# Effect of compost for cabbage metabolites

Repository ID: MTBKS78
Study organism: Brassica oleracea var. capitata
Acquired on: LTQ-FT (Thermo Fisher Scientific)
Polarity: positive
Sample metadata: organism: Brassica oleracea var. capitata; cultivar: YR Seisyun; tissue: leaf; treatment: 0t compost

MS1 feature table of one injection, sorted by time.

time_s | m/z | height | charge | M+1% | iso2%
1576 | 235.180 | 3.5e5 | 1 | 18 | -
1582 | 469.353 | 6.0e4 | - | - | -
1584 | 235.180 | 3.4e5 | 1 | 23 | -
1590 | 810.415 | 2.4e5 | - | - | -
1590 | 224.185 | 5.1e4 | - | - | -
1596 | 235.180 | 3.6e5 | - | - | -
1602 | 737.228 | 2.8e5 | 1 | 39 | 10
1602 | 978.322 | 7.7e4 | 1 | 48 | -
1604 | 235.180 | 3.6e5 | 1 | 24 | -
1615 | 469.353 | 5.3e4 | - | - | -
1617 | 707.217 | 8.3e4 | - | - | -
1632 | 235.180 | 3.6e5 | - | - | -
1653 | 235.180 | 3.5e5 | 1 | 22 | -
1682 | 236.184 | 7.8e4 | - | - | -
1698 | 235.180 | 3.9e5 | 1 | 20 | -
1700 | 609.269 | 5.7e4 | - | - | -
1702 | 810.917 | 2.1e5 | - | - | -
1708 | 236.184 | 7.5e4 | - | - | -
1716 | 236.184 | 8.4e4 | - | - | -
1731 | 236.184 | 7.7e4 | - | - | -
1750 | 235.180 | 4.0e5 | 1 | 22 | -
1750 | 380.032 | 1.6e5 | - | - | -
1764 | 379.038 | 8.2e4 | - | - | -
1766 | 236.184 | 7.3e4 | - | - | -
1766 | 378.039 | 5.1e4 | - | - | -
1787 | 236.184 | 8.4e4 | - | - | -
1803 | 235.180 | 3.8e5 | - | - | -
1813 | 810.398 | 6.1e4 | - | - | -
1827 | 236.184 | 8.7e4 | - | - | -
1842 | 236.184 | 7.0e4 | - | - | -
1844 | 540.946 | 7.6e4 | - | - | -
1855 | 235.180 | 3.9e5 | - | - | -
1867 | 1120.727 | 5.0e4 | - | - | -
1876 | 380.032 | 1.6e5 | 1 | 20 | -
1876 | 469.353 | 6.8e4 | - | - | -
1878 | 235.180 | 3.8e5 | 1 | 22 | -
1884 | 469.353 | 7.0e4 | - | - | -
1893 | 1118.721 | 2.0e5 | - | - | -
1898 | 236.184 | 9.2e4 | - | - | -
1909 | 235.180 | 4.0e5 | - | - | -
1918 | 379.038 | 8.2e4 | - | - | -
1926 | 235.180 | 4.1e5 | 1 | 21 | -
1951 | 469.353 | 7.4e4 | - | - | -
1953 | 235.180 | 4.1e5 | 1 | 22 | -
1966 | 235.180 | 4.1e5 | - | - | -
1966 | 469.353 | 6.2e4 | - | - | -
1990 | 235.180 | 4.2e5 | - | - | -
2001 | 376.042 | 5.2e4 | - | - | -
2003 | 235.180 | 4.3e5 | 1 | 17 | -
2009 | 316.283 | 7.3e4 | - | - | -
2010 | 236.184 | 9.2e4 | - | - | -
2014 | 316.284 | 2.4e5 | 1 | 13 | -
2014 | 380.032 | 1.6e5 | - | - | -
2023 | 235.180 | 4.1e5 | - | - | -
2034 | 235.180 | 4.0e5 | - | - | -
2040 | 376.042 | 5.5e4 | 1 | 16 | -
2044 | 236.184 | 7.5e4 | - | - | -
2046 | 469.353 | 6.7e4 | - | - | -
2058 | 810.899 | 5.5e4 | - | - | -
2062 | 235.180 | 4.1e5 | 1 | 24 | -
2064 | 380.032 | 1.7e5 | - | - | -
2073 | 235.180 | 4.1e5 | 1 | 20 | -
2084 | 318.300 | 3.4e5 | - | - | -
2084 | 318.297 | 7.9e4 | - | - | -
2084 | 318.293 | 5.3e4 | 1 | 18 | -
2088 | 378.039 | 5.7e4 | - | - | -
2091 | 235.180 | 4.4e5 | - | - | -
2091 | 609.256 | 8.8e4 | - | - | -
2091 | 228.196 | 5.0e4 | - | - | -
2095 | 376.042 | 5.3e4 | - | - | -
2108 | 235.180 | 4.4e5 | - | - | -
2113 | 236.184 | 9.8e4 | - | - | -
2115 | 378.035 | 5.9e5 | - | - | -
2117 | 380.032 | 1.8e5 | - | - | -
2128 | 540.946 | 8.0e4 | - | - | -
2130 | 611.287 | 5.1e4 | - | - | -
2132 | 469.353 | 6.7e4 | - | - | -
2149 | 609.291 | 5.1e4 | - | - | -
2158 | 694.400 | 1.1e5 | 1 | 34 | -
2158 | 677.374 | 9.7e4 | 1 | 37 | -
2168 | 235.183 | 7.1e4 | - | - | -
2171 | 469.353 | 6.4e4 | - | - | -
2175 | 235.180 | 4.6e5 | - | - | -
2177 | 469.353 | 5.9e4 | - | - | -
2186 | 387.179 | 1.8e5 | 1 | 21 | -
2188 | 404.206 | 2.4e5 | 1 | 21 | -
2188 | 790.380 | 7.2e4 | 1 | 42 | -
2188 | 762.211 | 6.5e4 | - | - | -
2188 | 995.453 | 5.8e4 | 1 | 71 | -
2190 | 266.232 | 2.2e5 | 1 | 13 | -
2190 | 387.180 | 1.8e5 | 1 | 21 | -
2191 | 236.184 | 9.5e4 | - | - | -
2191 | 249.206 | 8.3e4 | - | - | -
2193 | 378.035 | 5.3e5 | - | - | -
2193 | 253.079 | 1.6e5 | - | - | -
2193 | 504.259 | 8.7e4 | - | - | -
2194 | 639.258 | 8.1e4 | 1 | 43 | -
2196 | 540.612 | 1.1e5 | - | - | -
2197 | 377.041 | 1.1e5 | - | - | -
2199 | 126.542 | 1.8e5 | - | - | -
2199 | 505.172 | 1.0e5 | - | - | -
2200 | 505.164 | 1.4e6 | 1 | 41 | 4
2200 | 126.543 | 2.2e5 | - | - | -
2200 | 294.112 | 7.6e4 | - | - | -
2202 | 253.086 | 6.8e6 | 1 | 16 | 1
2202 | 253.084 | 1.6e6 | 1 | 11 | 5
2202 | 126.542 | 1.8e5 | - | - | -
2202 | 254.085 | 1.7e5 | 1 | 25 | -
2202 | 126.543 | 1.6e5 | - | - | -
2202 | 861.359 | 7.2e4 | 1 | 49 | -
2204 | 253.081 | 1.1e6 | 1 | 16 | 4
2204 | 126.543 | 1.8e5 | - | - | -
2204 | 126.541 | 5.2e4 | - | - | -
2208 | 253.089 | 3.2e5 | - | - | -
2208 | 253.091 | 9.1e4 | - | - | -
2215 | 469.353 | 7.2e4 | 1 | 48 | -
2215 | 266.232 | 6.5e4 | - | - | -
2216 | 378.035 | 5.4e5 | - | - | -
2216 | 518.324 | 1.2e5 | 1 | 18 | -
2216 | 236.184 | 1.0e5 | - | - | -
2220 | 236.184 | 8.7e4 | - | - | -
2235 | 609.270 | 5.7e4 | - | - | -
2238 | 380.032 | 1.8e5 | - | - | -
2238 | 253.086 | 1.0e5 | - | - | -
2240 | 235.180 | 4.6e5 | 1 | 22 | -
2249 | 235.180 | 4.5e5 | - | - | -
2252 | 518.324 | 1.6e5 | 1 | 17 | -
2252 | 379.038 | 8.7e4 | - | - | -
2276 | 1119.726 | 1.4e5 | - | - | -
2278 | 235.180 | 4.6e5 | - | - | -
2285 | 378.035 | 6.0e5 | - | - | -
2285 | 380.032 | 1.8e5 | 1 | 19 | -
2285 | 236.184 | 1.1e5 | - | - | -
2285 | 266.232 | 5.2e4 | - | - | -
2307 | 380.032 | 1.8e5 | 1 | 21 | -
2311 | 378.035 | 5.8e5 | - | - | -
2311 | 235.180 | 4.6e5 | - | - | -
2317 | 380.032 | 1.8e5 | - | - | -
2319 | 235.180 | 4.7e5 | - | - | -
2328 | 378.035 | 5.8e5 | - | - | -
2328 | 469.353 | 6.1e4 | - | - | -
2330 | 380.032 | 1.8e5 | 1 | 19 | -
2330 | 236.184 | 1.1e5 | - | - | -
2333 | 236.184 | 1.1e5 | - | - | -
2337 | 380.032 | 1.8e5 | - | - | -
2341 | 379.038 | 9.6e4 | - | - | -
2352 | 235.180 | 4.8e5 | 1 | 22 | -
2356 | 520.339 | 6.3e4 | - | - | -
2365 | 235.180 | 4.8e5 | - | - | -
2365 | 380.032 | 1.9e5 | - | - | -
2365 | 469.353 | 6.2e4 | - | - | -
2374 | 379.038 | 9.8e4 | - | - | -
2381 | 235.180 | 5.0e5 | - | - | -
2387 | 235.180 | 4.8e5 | 1 | 24 | -
2394 | 236.184 | 1.1e5 | - | - | -
2396 | 520.339 | 1.0e5 | 1 | 30 | -
2400 | 378.035 | 6.4e5 | - | - | -
2413 | 235.180 | 5.1e5 | - | - | -
2413 | 338.341 | 5.4e4 | 1 | 38 | -
2415 | 378.035 | 6.3e5 | - | - | -
2415 | 380.032 | 2.0e5 | - | - | -
2424 | 415.209 | 5.9e4 | - | - | -
2429 | 380.032 | 1.9e5 | 1 | 19 | -
2431 | 432.238 | 3.9e5 | 1 | 22 | -
2431 | 415.211 | 3.2e5 | 1 | 19 | -
2431 | 532.290 | 1.4e5 | 1 | 38 | -
2431 | 790.242 | 9.9e4 | 1 | 44 | 94
2431 | 846.443 | 8.2e4 | 1 | 55 | 22
2431 | 1023.485 | 7.2e4 | 1 | 60 | 21
2434 | 235.180 | 4.9e5 | 1 | 23 | -
2434 | 380.032 | 1.8e5 | - | - | -
2434 | 376.043 | 6.4e4 | - | - | -
2434 | 599.409 | 5.6e4 | 1 | 41 | -
2439 | 284.330 | 7.8e4 | - | - | -
2444 | 284.331 | 3.0e5 | - | - | -
2444 | 377.041 | 1.2e5 | - | - | -
2446 | 378.035 | 6.3e5 | - | - | -
2448 | 380.032 | 1.9e5 | - | - | -
2453 | 236.184 | 1.0e5 | - | - | -
2457 | 469.353 | 5.6e4 | - | - | -
2464 | 236.184 | 1.1e5 | - | - | -
2473 | 378.035 | 6.1e5 | - | - | -
2475 | 454.292 | 9.1e4 | 1 | 30 | -
2480 | 235.180 | 4.9e5 | 1 | 23 | -
2484 | 380.032 | 2.0e5 | - | - | -
2486 | 236.184 | 1.0e5 | - | - | -
2488 | 778.539 | 1.0e5 | - | - | -
2495 | 235.180 | 5.1e5 | 1 | 22 | -
2495 | 377.041 | 1.2e5 | - | - | -
2497 | 378.035 | 6.4e5 | - | - | -
2499 | 707.464 | 1.2e5 | - | - | -
2501 | 380.032 | 1.9e5 | - | - | -
2501 | 338.341 | 1.1e5 | - | - | -
2502 | 378.035 | 6.5e5 | - | - | -
2502 | 376.043 | 5.8e4 | 1 | 17 | -
2508 | 236.184 | 1.1e5 | - | - | -
2510 | 496.340 | 1.3e5 | 1 | 25 | -
2517 | 236.184 | 1.2e5 | 1 | 6 | -
2530 | 235.180 | 5.1e5 | - | - | -
2530 | 540.946 | 9.9e4 | - | - | -
2533 | 724.491 | 5.0e4 | - | - | -
2537 | 235.180 | 5.0e5 | 1 | 20 | -
2546 | 380.032 | 1.7e5 | - | - | -
2552 | 378.035 | 6.4e5 | - | - | -
2552 | 235.180 | 5.2e5 | - | - | -
2553 | 380.032 | 1.9e5 | - | - | -
2563 | 235.180 | 5.1e5 | 1 | 22 | -
2572 | 236.184 | 1.1e5 | - | - | -
2574 | 378.035 | 6.5e5 | - | - | -
2574 | 380.032 | 1.9e5 | - | - | -
2580 | 236.184 | 1.1e5 | - | - | -
2581 | 379.038 | 9.9e4 | - | - | -
2589 | 376.042 | 6.7e4 | - | - | -
2594 | 236.184 | 1.2e5 | - | - | -
2603 | 378.035 | 6.5e5 | - | - | -
2605 | 380.032 | 1.9e5 | - | - | -
2607 | 236.184 | 1.1e5 | - | - | -
2609 | 782.570 | 5.2e4 | - | - | -
2612 | 378.035 | 6.5e5 | - | - | -
2612 | 380.032 | 2.0e5 | - | - | -
2614 | 621.271 | 8.5e4 | 1 | 44 | -
2616 | 235.180 | 5.5e5 | - | - | -
2627 | 380.032 | 1.9e5 | - | - | -
2639 | 378.035 | 6.6e5 | - | - | -
2639 | 235.180 | 5.6e5 | 1 | 21 | -
2639 | 376.043 | 6.6e4 | - | - | -
2645 | 235.180 | 5.4e5 | 1 | 22 | -
2645 | 932.631 | 8.4e4 | - | - | -
2652 | 380.032 | 1.8e5 | - | - | -
2661 | 236.184 | 1.1e5 | - | - | -
2665 | 380.032 | 2.0e5 | 1 | 20 | -
2667 | 235.180 | 5.4e5 | - | - | -
2672 | 378.035 | 6.4e5 | - | - | -
2672 | 235.176 | 8.2e4 | - | - | -
2674 | 236.184 | 1.3e5 | - | - | -
2679 | 380.032 | 2.1e5 | - | - | -
2679 | 377.041 | 1.3e5 | - | - | -
2679 | 956.622 | 5.3e4 | - | - | -
2685 | 235.180 | 5.7e5 | - | - | -
2686 | 775.536 | 1.2e5 | 1 | 52 | 13
2688 | 378.035 | 7.0e5 | 1 | 14 | -
2688 | 954.616 | 3.4e5 | 1 | 51 | -
2688 | 937.589 | 7.2e4 | - | - | -
2690 | 376.042 | 7.6e4 | - | - | -
2692 | 613.483 | 4.0e5 | 1 | 29 | -
2705 | 1120.729 | 5.3e4 | - | - | -
2707 | 235.180 | 5.6e5 | - | - | -
2707 | 377.041 | 1.3e5 | - | - | -
2712 | 236.184 | 1.0e5 | - | - | -
2716 | 378.035 | 6.9e5 | 1 | 16 | 29
2716 | 236.184 | 1.3e5 | - | - | -
2728 | 235.180 | 5.8e5 | - | - | -
2734 | 235.180 | 5.9e5 | - | - | -
2735 | 716.567 | 1.2e5 | 1 | 40 | 11
2739 | 236.184 | 1.2e5 | - | - | -
2748 | 235.180 | 5.4e5 | - | - | -
2748 | 379.038 | 9.9e4 | - | - | -
2763 | 378.035 | 6.8e5 | 1 | 16 | 30
2769 | 235.180 | 5.4e5 | 1 | 24 | -
2773 | 377.041 | 1.3e5 | - | - | -
2774 | 756.554 | 7.2e4 | - | - | -
2781 | 378.035 | 7.4e5 | 1 | 14 | 3
2781 | 377.041 | 1.3e5 | - | - | -
2790 | 378.035 | 6.8e5 | - | - | -
2793 | 235.176 | 8.2e4 | - | - | -
2805 | 378.035 | 7.1e5 | - | - | -
2805 | 380.032 | 2.2e5 | - | - | -
2813 | 377.041 | 1.3e5 | 1 | 6 | -
2815 | 235.180 | 5.6e5 | - | - | -
2815 | 380.032 | 2.1e5 | - | - | -
2825 | 380.032 | 2.1e5 | - | - | -
2830 | 378.035 | 6.9e5 | 1 | 16 | -
2830 | 235.180 | 5.7e5 | - | - | -
2837 | 554.176 | 6.2e4 | - | - | -
2839 | 380.032 | 2.1e5 | - | - | -
2854 | 378.035 | 7.4e5 | 1 | 14 | 28
2854 | 377.041 | 1.3e5 | - | - | -
2857 | 236.184 | 1.3e5 | - | - | -
2862 | 378.035 | 7.2e5 | 1 | 14 | 30
2862 | 235.180 | 6.0e5 | - | - | -
2870 | 378.035 | 7.1e5 | - | - | -
2878 | 236.184 | 1.1e5 | - | - | -
2885 | 235.180 | 5.8e5 | - | - | -
2890 | 378.035 | 7.7e5 | 1 | 14 | 31
2907 | 378.035 | 7.3e5 | - | - | -
2909 | 235.180 | 5.9e5 | - | - | -
2914 | 378.035 | 7.4e5 | 1 | 14 | 30
2914 | 540.612 | 7.4e4 | - | - | -
2916 | 716.568 | 4.1e5 | 1 | 39 | -
2928 | 380.032 | 2.1e5 | 1 | 22 | -
2934 | 235.180 | 6.0e5 | - | - | -
2939 | 378.035 | 7.5e5 | 1 | 14 | -
2944 | 235.180 | 6.0e5 | 1 | 22 | -
2946 | 380.032 | 2.2e5 | - | - | -
2956 | 377.041 | 1.4e5 | - | - | -
2959 | 378.035 | 7.3e5 | - | - | -
2963 | 236.184 | 1.1e5 | - | - | -
2968 | 403.232 | 1.9e5 | 1 | 19 | -
2975 | 378.035 | 7.7e5 | - | - | -
2975 | 380.032 | 2.2e5 | - | - | -
2975 | 377.041 | 1.4e5 | - | - | -
2978 | 235.180 | 6.1e5 | - | - | -
2984 | 236.184 | 1.3e5 | - | - | -
2987 | 764.531 | 3.8e5 | - | - | -
2987 | 764.492 | 5.9e4 | - | - | -
2989 | 769.487 | 9.0e4 | - | - | -
2994 | 765.535 | 2.2e5 | 1 | 32 | 7
2994 | 747.505 | 1.6e5 | 1 | 50 | 13
2994 | 236.184 | 1.3e5 | - | - | -
2994 | 1355.779 | 6.6e4 | - | - | -
2996 | 764.515 | 5.3e4 | - | - | -
2998 | 585.451 | 4.1e5 | 1 | 45 | -
3002 | 377.041 | 1.5e5 | - | - | -
3002 | 1356.782 | 5.1e4 | 1 | 59 | -
3003 | 378.035 | 7.9e5 | 1 | 15 | 31
3003 | 235.180 | 6.6e5 | - | - | -
3003 | 376.042 | 8.7e4 | 1 | 17 | -
3011 | 236.184 | 1.2e5 | 1 | 7 | -
3011 | 986.605 | 5.9e4 | - | - | -
3011 | 381.035 | 5.2e4 | - | - | -
3012 | 378.035 | 8.2e5 | - | - | -
3027 | 236.184 | 1.1e5 | - | - | -
3028 | 628.195 | 7.0e4 | - | - | -
3030 | 732.562 | 1.1e6 | 1 | 41 | 7
3030 | 379.038 | 1.2e5 | - | - | -
3032 | 780.554 | 1.4e5 | 1 | 49 | -
3034 | 376.034 | 1.4e5 | - | - | -
3034 | 732.529 | 1.3e5 | 1 | 39 | -
3041 | 378.035 | 8.4e5 | - | - | -
3041 | 381.035 | 5.2e4 | - | - | -
3046 | 379.038 | 1.1e5 | - | - | -
3050 | 235.180 | 6.2e5 | - | - | -
3055 | 236.184 | 1.4e5 | - | - | -
3056 | 377.041 | 1.6e5 | 1 | 6 | -
3060 | 768.563 | 1.2e5 | 1 | 42 | 13
3060 | 738.479 | 7.5e4 | 1 | 42 | 15
3066 | 381.035 | 5.2e4 | - | - | -
3071 | 378.035 | 8.2e5 | - | - | -
3071 | 1124.721 | 5.1e4 | - | - | -
3073 | 235.180 | 6.5e5 | - | - | -
3073 | 380.032 | 2.6e5 | - | - | -
3077 | 336.326 | 5.1e4 | - | - | -
3080 | 796.521 | 5.3e4 | 1 | 52 | -
3085 | 381.035 | 5.2e4 | - | - | -
3089 | 379.038 | 1.2e5 | - | - | -
3089 | 732.529 | 8.6e4 | 1 | 35 | -
3091 | 732.562 | 8.4e5 | 1 | 42 | 8
3099 | 235.180 | 7.1e5 | - | - | -
3101 | 378.035 | 9.0e5 | - | - | -
3101 | 1124.721 | 5.5e4 | - | - | -
3103 | 381.035 | 5.4e4 | - | - | -
3106 | 236.184 | 1.6e5 | - | - | -
3111 | 380.032 | 2.6e5 | 1 | 21 | -
3116 | 379.038 | 1.3e5 | - | - | -
3119 | 377.043 | 1.4e5 | - | - | -
3119 | 391.284 | 1.0e5 | 1 | 35 | -
3121 | 235.180 | 7.0e5 | 1 | 21 | -
3122 | 796.521 | 6.6e4 | 1 | 64 | -
3125 | 376.038 | 1.0e6 | 1 | 16 | -
3130 | 1139.654 | 1.7e5 | - | - | -
3131 | 379.038 | 1.3e5 | - | - | -
3133 | 956.632 | 1.0e5 | 1 | 54 | 17
3135 | 376.038 | 9.4e5 | 1 | 16 | 1
3146 | 726.327 | 5.1e4 | - | - | -
3150 | 376.038 | 9.0e5 | - | - | -
3150 | 378.035 | 7.8e5 | 1 | 13 | -
3150 | 842.673 | 1.8e5 | 1 | 48 | 15
3154 | 1105.669 | 6.4e4 | - | - | -
3156 | 1124.684 | 7.3e5 | - | - | -
3156 | 236.184 | 1.2e5 | - | - | -
3158 | 1140.658 | 1.2e5 | - | - | -
3159 | 303.639 | 6.2e4 | 2 | 39 | -
3161 | 607.291 | 3.3e6 | 1 | 44 | 7
3161 | 303.646 | 1.2e5 | 2 | 46 | -
3161 | 1213.579 | 8.6e4 | 1 | 85 | 82
3161 | 655.277 | 5.1e4 | 1 | 44 | -
3162 | 608.307 | 1.1e5 | - | - | -
3164 | 607.313 | 1.2e5 | 1 | 47 | -
3164 | 794.579 | 1.0e5 | - | - | -
3164 | 607.249 | 9.8e4 | 1 | 39 | -
3165 | 724.372 | 1.4e5 | 1 | 47 | -
3169 | 795.582 | 5.4e4 | 1 | 24 | -
3170 | 376.039 | 7.2e5 | - | - | -
3173 | 236.184 | 1.3e5 | - | - | -
3176 | 379.038 | 1.0e5 | - | - | -
3190 | 380.032 | 2.1e5 | - | - | -
3194 | 816.657 | 1.0e5 | - | - | -
3200 | 726.360 | 7.7e5 | - | - | -
3200 | 236.184 | 1.3e5 | - | - | -
3200 | 1123.607 | 1.3e5 | - | - | -
3200 | 1126.690 | 7.0e4 | - | - | -
3203 | 726.327 | 9.8e4 | - | - | -
3203 | 728.367 | 6.3e4 | - | - | -
3203 | 726.343 | 5.1e4 | - | - | -
3209 | 235.166 | 5.0e4 | - | - | -
3213 | 1123.680 | 1.1e6 | - | - | -
3213 | 235.180 | 6.0e5 | 1 | 21 | -
3213 | 1125.687 | 2.6e5 | - | - | -
3218 | 379.038 | 9.8e4 | - | - | -
3219 | 235.165 | 6.2e4 | - | - | -
